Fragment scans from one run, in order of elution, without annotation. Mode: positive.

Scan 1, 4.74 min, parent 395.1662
strong (>30%): 395.1716
medium (5-30%): 380.3213 368.9180 355.1203 352.0825 335.1454 325.1389 280.1898 275.1225 231.1186 227.2016 172.0145 170.0455 136.9303 133.1026
weak (<5%): 378.2718 342.9458 335.1856 212.8968

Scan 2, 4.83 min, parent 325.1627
strong (>30%): 325.1641
medium (5-30%): 323.1797 176.9494 174.9905 169.1046 123.1187 98.9840 81.0706
weak (<5%): 263.1627 257.1121 198.0305 197.0231 162.1002 107.0830 83.0117

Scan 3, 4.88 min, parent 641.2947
strong (>30%): 344.1382 343.1333
medium (5-30%): 641.2913 639.1935 603.9938 603.7106 581.2550 556.9917 541.0453 517.0069 474.1514 454.7489 403.1014 401.1933 393.2094 374.1431 361.1419 357.1145 346.7357 345.1311 284.1408 277.0437 210.1308 152.0546 146.1040 133.0988 121.0975 81.0702

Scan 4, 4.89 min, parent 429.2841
strong (>30%): 429.2821
medium (5-30%): 410.2669 409.1551 408.1276 395.2822 390.1353 381.1252 363.0973 233.0665 181.2076 173.1343 133.0637 103.0382 89.0626
weak (<5%): 421.1644 421.1374 418.1023 387.2263 360.7511 314.8688 269.9328 191.0741 158.1107 119.0773

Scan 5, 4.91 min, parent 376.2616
strong (>30%): 376.2570
medium (5-30%): 374.2789 302.1962 292.2036 278.0320 275.1780 228.2074 218.1271 209.1350 208.1373 193.1415 177.0924 174.0267 91.0491 87.0446
weak (<5%): 374.1934 353.1831 347.1572 303.1829 299.9916 295.2343 294.2046 251.1586 239.1649 187.1522 121.0935 85.0634

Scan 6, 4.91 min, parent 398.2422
strong (>30%): 398.2431
medium (5-30%): 393.1572 392.1642 391.1589 373.1298 357.1460 354.1085 353.1616 337.1422 336.1584 328.0818 317.0519 317.0259 296.0268 281.1068 276.1747 240.9848 238.0507 227.9863 219.1401 214.1240 185.1292 185.0284 169.0239 161.1287 159.1147 131.9683 122.0705

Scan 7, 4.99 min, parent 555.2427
strong (>30%): 555.2446 495.2181 173.1343
medium (5-30%): 553.2705 511.4792 496.2064 494.2484 493.2415 436.2098 435.2000 435.0921 434.2204 375.1745 373.1980 234.1577 233.1549 214.1375 193.0625 174.1349 149.0178 131.0867 117.0684 81.0695
weak (<5%): 315.1498 232.1814 213.1624 141.0879 120.0960

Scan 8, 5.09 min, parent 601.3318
strong (>30%): 289.1559
medium (5-30%): 591.3713 551.1208 311.1383 291.1701 290.1596 245.1766 241.1570 208.0816 139.0726
weak (<5%): 599.3229 529.0573 503.7646 485.2556 484.2654 479.2582 460.2027 384.1910 305.1744 290.1256 247.0423 222.1169 199.1279 179.1242 151.1138 141.1087 115.0732 92.0612

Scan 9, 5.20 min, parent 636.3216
strong (>30%): 579.2727 559.2705 257.1922 199.1488
medium (5-30%): 581.2553 580.2753 577.2717 560.2766 558.2991 557.2918 519.2677 500.2484 497.2782 459.2328 378.2286 319.1990 319.1705 259.1708 258.1954 213.1638 200.1504 197.1349 157.0998 155.0613 143.0874 133.0832 131.0867 117.0704

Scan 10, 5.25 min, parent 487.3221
strong (>30%): 487.3264
medium (5-30%): 484.1672 444.1506 443.3502 442.2585 442.1996 438.1810 421.1375 419.1764 413.2367 392.0795 383.0974 247.1692 245.1998 244.2294 239.1717 233.1846 214.1432 201.1628 185.1175 175.1463 173.1353 169.0987 159.1190 147.1169 121.1074 107.0495 95.0879

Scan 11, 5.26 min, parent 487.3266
strong (>30%): 487.3258
medium (5-30%): 484.2837 467.2251 451.1168 444.1478 442.2010 437.1803 427.1315 426.1414 421.1340 419.1718 413.2539 404.1258 402.1710 383.1028 367.2043 357.1475 353.2371 293.2128 247.1694 233.1883 176.1522 175.1458 157.0944 135.1205 133.1062 131.0825 117.0716

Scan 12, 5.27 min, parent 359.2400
strong (>30%): 359.2419 357.1497
medium (5-30%): 357.2686 341.2479 267.2802 234.1490
weak (<5%): 341.1899 327.2635 323.2480 185.0849 181.1247 170.0543 154.9394 79.0525

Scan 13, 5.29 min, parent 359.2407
strong (>30%): 359.2373 357.1474
medium (5-30%): 357.0909 323.2381 247.1769 239.1207 233.1390 229.1913 217.1929 185.1076 153.1262 119.0893 107.0828 106.0475

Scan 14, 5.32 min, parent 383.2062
strong (>30%): 383.2009
medium (5-30%): 381.2021 359.2191 325.1497 323.1829 267.1183 235.1005 201.0369 189.1603 186.1147 139.0597 107.0887 97.0644 95.0498

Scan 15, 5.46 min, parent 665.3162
strong (>30%): 665.3188
medium (5-30%): 622.0291 607.3154 607.1939 605.2870 595.1760 585.3257 545.2744 520.3775 485.2555 358.1523 357.1475 347.2247 336.1787 325.2752 306.1920 302.1865 287.1525 263.1372 227.1769 213.1513 175.1552 171.0098 170.1110 149.0578 139.1179 95.0855 79.0493

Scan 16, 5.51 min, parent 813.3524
strong (>30%): 813.3530 811.3770
medium (5-30%): 809.3538 753.3407 752.3528 751.3264 747.3138 693.3345 633.3182 419.1855 209.1337 175.7962 169.1256 161.1021 129.0718 89.0580
weak (<5%): 754.3297 660.0182 453.2237 311.2095 258.9783 252.1819 251.1798 210.9869 198.1320 197.1195 177.1153 171.1180

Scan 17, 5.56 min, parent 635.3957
strong (>30%): 635.3972
medium (5-30%): 633.2548 632.6730 632.4393 631.3625 611.2372 610.8221 579.2747 575.2924 554.3371 528.2798 459.2375 437.2444 395.2455 378.2145 278.0862 235.7958 230.1362 216.1228 215.1322 199.1510 179.1404 163.1074 149.0951 126.9319 97.0661 91.0591 89.0609

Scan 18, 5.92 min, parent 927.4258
strong (>30%): 927.4200 925.4380
medium (5-30%): 924.4477 867.3904 865.4178 862.5704 827.5555 812.7041 806.3658 805.3963 747.3194 745.3647 627.3112 625.3366 568.2991 567.2802 485.2919 473.2762 425.2664 423.2942 408.3880 366.2496 223.1487 219.1149 209.1104 184.1297 169.1084 118.0709

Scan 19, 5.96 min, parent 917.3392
strong (>30%): 577.1351
medium (5-30%): 579.1391 578.1365 385.0906 193.0499 149.0229 143.0827
weak (<5%): 857.4123 793.4044 792.4794 677.1358 577.0374 575.5822 497.2895 429.1234 386.1024 377.2532 342.0670 263.2051 249.1608 248.1676 247.2425 233.9981 177.0518 157.1111 150.0297 147.1194 99.0802

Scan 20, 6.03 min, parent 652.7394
strong (>30%): 652.7381 650.7437 645.3678 591.3035 451.2280 355.2337 291.2342 271.1796 247.1995 177.1126 155.1000 144.0746 133.0894 124.0815 89.0586
medium (5-30%): 649.4500 647.7391 495.2604 471.2747 411.2581 309.1897 295.1631 289.6964 221.1365 209.1170 166.0953 119.0846 117.0965

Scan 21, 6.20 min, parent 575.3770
strong (>30%): 575.3761 573.8461 573.3450
medium (5-30%): 221.1391 199.1263 177.1136 165.0919 133.0867 89.0607
weak (<5%): 291.2287 265.1718 247.2052 243.1522 209.1211 155.1010 131.0742 127.1471 124.0814 121.0652 87.0428

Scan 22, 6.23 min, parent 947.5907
strong (>30%): 947.5916
medium (5-30%): 943.6417
weak (<5%): 945.6293 945.0742 944.6406 944.4649 861.4862 833.4389 825.4079 766.3942 683.3812 640.3871 531.2939 525.3223 463.2513 419.2314 405.2773 375.2144 288.1544 248.2074 247.2019 237.1566 209.1194 201.1624 199.1495 174.1399 137.1310 107.0850

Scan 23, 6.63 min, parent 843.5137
strong (>30%): 843.5172
medium (5-30%): 841.4455 840.5774 840.4465 839.5829 839.5236 839.4506 779.4235 757.3945 660.3934 599.3546 291.2314 135.1178
weak (<5%): 841.5703 841.4990 781.4272 758.3940 720.4102 719.4147 661.3942 659.3701 600.3609 539.3375 409.3071 175.1481 151.0960 147.1170 117.0721

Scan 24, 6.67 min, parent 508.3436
strong (>30%): 505.3109 255.2358 221.1419 177.1133 166.0886 133.0879 89.0593
medium (5-30%): 506.3289 505.8080 469.2980 447.2678 377.3452 375.2037 331.2669 328.2413 276.1540 271.2498 257.1954 256.2358 243.1570 243.1197 233.1473 232.1295 210.1209 188.1044 144.0771 131.0687 107.0834

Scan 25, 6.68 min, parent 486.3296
strong (>30%): 395.2237 255.2298 221.1412 188.1028 177.1137 133.0871 89.0598 85.0999
medium (5-30%): 429.2823 425.2997 377.2159 318.1880 315.2894 289.1668 265.1730 243.1520 235.1742 233.2270 232.1285 210.1171 183.2080 155.0950 151.1428 144.0790 121.1021 107.0718 102.0664 87.0452

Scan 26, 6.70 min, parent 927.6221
strong (>30%): 927.6230
medium (5-30%): 925.4769 924.5090 923.6671 923.4982 745.4203 685.3936
weak (<5%): 925.3203 924.6772 867.4626 866.4676 865.4477 863.4763 806.4463 805.4297 746.4016 683.4141 625.3806 565.3513 505.3297 265.1631 213.1615 177.1144 175.0986 145.1031 135.0772 133.0851 89.0595

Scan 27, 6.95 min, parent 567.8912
strong (>30%): 559.8743 559.3823 461.2669 208.1385 133.0861 89.0606 85.1028
medium (5-30%): 564.3669 557.4091 556.9008 548.3562 545.8716 529.0217 511.9124 507.2620 353.2444 309.2190 308.2639 254.1466 232.1288 232.1096 230.1591 221.1374 199.1260 157.0898 127.1517 121.1066 97.1054

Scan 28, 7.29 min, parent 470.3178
strong (>30%): 467.3099 283.2649 133.0835
medium (5-30%): 468.3037 467.8168 467.5325 409.2791 367.2834 351.1882 342.1734 287.2780 284.2747 240.2372 239.2396 233.2296 221.2191 178.1132 177.1106 169.1921 166.0948 155.1790 149.9445 124.0823 113.1338 93.0738 89.0611 85.1032 80.0550

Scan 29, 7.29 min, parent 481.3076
strong (>30%): 481.3076 283.2644
medium (5-30%): 284.2680 177.1108 133.0855 89.0600
weak (<5%): 479.3438 461.3597 443.3660 421.2453 371.2353 360.2893 285.2689 239.2315 232.1299 221.1406 210.1283 193.1304 166.0936 156.1122 149.1332 146.0986 131.0693 124.0834 102.0685 97.1038 88.0474 87.0435

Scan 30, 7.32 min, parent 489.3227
strong (>30%): 489.3244
medium (5-30%): 487.3619 478.8262 478.3476 478.3164 419.2340 373.7180 373.2194 333.1905 283.2632 221.1402 188.1056 177.1101 133.0871 107.0676 89.0596 85.1039
weak (<5%): 481.2620 383.1173 371.2266 363.2232 254.1431 250.1895 210.1172 165.0855 131.0888 121.1039 113.1247

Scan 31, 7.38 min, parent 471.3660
strong (>30%): 471.3615
medium (5-30%): 328.7982 303.1314 284.2711 257.2488 178.0990 177.1639 133.0824 111.1191
weak (<5%): 424.3416 389.3063 363.2894 283.2554

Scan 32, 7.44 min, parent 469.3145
strong (>30%): 469.3139
weak (<5%): 467.6640 467.5558 466.5329 466.3829 453.4322 384.7460 382.9032 350.2362 326.2671 322.9275 297.1754 232.1360 231.0804 199.1742 165.2164 121.0936 95.0835

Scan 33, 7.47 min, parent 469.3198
strong (>30%): 469.3188
medium (5-30%): 467.3841 466.4998 449.4718 426.2100 367.6995 283.2645 213.1823 151.1486 149.1315 125.1348 122.1048 121.1006 95.0863 93.0343 89.0582 85.1000
weak (<5%): 467.1908 466.5402 391.3338 155.0954 133.0859

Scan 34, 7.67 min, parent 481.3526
strong (>30%): 481.3507
medium (5-30%): 89.0580
weak (<5%): 479.3339 479.2460 464.2895 463.4007 455.2622 405.7921 368.3167 326.0155 311.2928 245.1506 177.1060 133.0863

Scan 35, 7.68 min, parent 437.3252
strong (>30%): 437.3212 98.9844
medium (5-30%): 435.3599 116.9944 105.0668 100.9885 89.0622
weak (<5%): 435.2291 320.2983 267.1768 248.0125 233.1171 214.0074

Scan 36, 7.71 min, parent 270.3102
strong (>30%): 257.1902 228.2637 156.0106 85.1027

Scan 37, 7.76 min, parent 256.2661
strong (>30%): 256.2628
medium (5-30%): 221.8914 85.0930 83.0855 81.0709

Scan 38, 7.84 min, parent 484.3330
strong (>30%): 312.3007 311.2933
medium (5-30%): 473.1571 458.2910 437.2237 377.2253 377.1953 375.1923 351.7198 313.3206 312.2614 299.2244 267.2581 254.0891 249.2593 248.2257 187.1476 183.1397 166.0931 123.1215 117.0955 115.1145 111.1192 101.0615 95.0834 89.0614 83.0848 81.0294

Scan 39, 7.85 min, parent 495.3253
strong (>30%): 495.3212 311.2961
medium (5-30%): 312.2988 177.1142 155.0986 133.0839 123.1205 89.0613
weak (<5%): 491.8085 481.2553 457.3479 441.2688 437.2222 379.2165 334.3159 329.7469 283.1544 255.2301 221.1383 178.1172 159.1008 147.1243 145.0776 131.0700 120.0716 98.9845 97.1039 83.0817

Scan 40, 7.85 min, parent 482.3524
strong (>30%): 311.2930
medium (5-30%): 476.3047 377.2185 375.1798 312.2986 309.1971 267.2711 239.1626 233.1777 185.1308 178.1033 177.1120 167.0898 155.0985 135.1138 135.0780 133.0872 122.0658 117.0925 117.0072 81.0289
weak (<5%): 480.5491 250.2473 249.2061 173.1504 158.1213 148.1270 109.1012

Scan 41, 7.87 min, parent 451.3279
strong (>30%): 311.2948
medium (5-30%): 312.3007 303.8012 283.1642 267.1682 222.1558 183.1748 178.1176 177.1096 168.0871 135.0990 133.0856 116.9950 98.9845 89.0613 83.0859
weak (<5%): 441.2663 412.3695 353.2074 311.2571 309.1873 281.1528 141.1660 126.1365 113.1331 109.1025 87.0432 85.1033

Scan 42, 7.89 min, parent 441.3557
strong (>30%): 441.3560
medium (5-30%): 439.5080 311.3130 289.1748 174.9541 161.1205
weak (<5%): 424.4495 401.1561 383.2067 342.2738 330.2854 312.2993 297.8788 267.2776 225.1856 193.1980 140.0292 137.1315 113.1346 81.0729

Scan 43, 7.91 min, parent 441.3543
strong (>30%): 441.3536
medium (5-30%): 438.4806 338.3457 315.1825 311.2953 141.1307
weak (<5%): 439.4990 439.3221 423.2438 419.1619 323.1694 312.3025 263.2778 175.0920 137.1291 133.0839 123.1146 110.1052 81.0692

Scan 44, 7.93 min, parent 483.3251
strong (>30%): 483.3312
medium (5-30%): 481.5004 481.3584 481.3249 481.1853 426.4081 376.2081 316.2903 311.2903 309.2853 291.2179 288.0682 286.0872 176.1376 175.1336 173.0060 151.0957 133.0885 127.0752 115.1016 87.0461
weak (<5%): 481.5585 346.7638 183.2112 141.0899

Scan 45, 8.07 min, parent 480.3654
strong (>30%): 453.3271 375.0171 327.2044 311.2947 285.2692 278.2229 233.1642 222.1021 177.1648 177.1201 175.1095 162.1375 117.0882 103.0733 85.1015
medium (5-30%): 439.8377 439.0851 367.0414 311.2484 309.1123 255.2307

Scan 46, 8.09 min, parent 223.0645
strong (>30%): 223.0663 209.0150 207.0303 200.9666 191.0033 151.0814 111.9703
medium (5-30%): 194.9984 177.9541 158.9900 155.9721 149.1296 141.9353 137.9700

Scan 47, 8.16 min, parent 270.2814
strong (>30%): 270.2815
medium (5-30%): 252.2712 141.1320 83.0833
weak (<5%): 254.2574 253.2733 137.0447 97.0619

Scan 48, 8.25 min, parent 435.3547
strong (>30%): 98.9836
medium (5-30%): 116.9950
weak (<5%): 267.1660 134.0875 85.1027

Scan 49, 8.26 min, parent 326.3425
strong (>30%): 326.3444
medium (5-30%): 310.3119 289.0334 284.3029 260.0229 204.1493 191.1072 133.0997 88.0826 87.0471
weak (<5%): 235.9015 147.0861

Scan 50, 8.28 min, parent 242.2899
strong (>30%): 223.2090 208.8846

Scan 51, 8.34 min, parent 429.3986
strong (>30%): 109.1012
medium (5-30%): 427.3080 427.2436 393.3691 337.3135 239.2416 198.0160 165.0923 145.1034 127.1109
weak (<5%): 411.3721 411.3384 355.2802 341.2255 301.2358 281.1110 271.1579 228.9985 198.9921 197.0084 129.0707 110.0979

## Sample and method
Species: Homo sapiens
Acquired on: maXis
Study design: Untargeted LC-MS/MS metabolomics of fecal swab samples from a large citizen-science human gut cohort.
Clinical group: unhealthy (not otherwise specified)
Material: feces
Extract: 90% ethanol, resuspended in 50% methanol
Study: AmericanGut3K dataset
Keywords: Fecal
